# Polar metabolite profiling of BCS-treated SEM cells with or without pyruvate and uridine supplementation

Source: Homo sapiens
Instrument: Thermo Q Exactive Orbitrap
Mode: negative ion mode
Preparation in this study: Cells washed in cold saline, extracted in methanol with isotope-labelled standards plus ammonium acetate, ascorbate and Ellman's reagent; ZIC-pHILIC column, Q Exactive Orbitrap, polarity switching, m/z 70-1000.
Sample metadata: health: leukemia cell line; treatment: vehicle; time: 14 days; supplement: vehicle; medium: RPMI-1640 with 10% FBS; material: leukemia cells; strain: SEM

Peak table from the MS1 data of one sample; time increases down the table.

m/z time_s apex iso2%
276.987 637 1.1e5 -
265.020 637 1.1e5 -
174.964 637 1.0e5 -
350.975 637 1.0e5 -
245.971 637 9.3e4 -
278.998 637 9.1e4 -
175.035 637 8.2e4 -
135.971 637 7.8e4 -
358.046 637 7.8e4 -
197.007 637 7.5e4 -
174.041 637 7.4e4 -
232.924 637 7.2e4 -
253.002 637 7.1e4 -
382.984 637 6.8e4 -
408.058 637 6.5e4 -
337.041 637 6.2e4 -
154.947 637 6.1e4 -
122.033 637 6.0e4 -
349.041 638 2.2e5 -
88.988 638 2.3e5 -
172.025 638 1.8e5 -
86.025 638 1.1e5 -
78.959 638 1.0e5 -
185.986 638 9.7e4 -
100.040 638 7.3e4 -
130.051 638 5.7e4 -
365.036 639 9.4e5 -
261.109 639 1.1e5 -
182.009 640 3.3e5 -
379.068 640 2.3e5 -
377.017 640 1.0e5 -
284.041 640 9.4e4 -
219.968 640 9.1e4 -
357.027 640 6.8e4 -
141.092 640 6.3e4 -
361.006 640 6.2e4 -
333.059 641 5.5e5 -
361.023 641 2.5e5 -
134.017 641 8.3e5 -
99.009 641 6.8e5 -
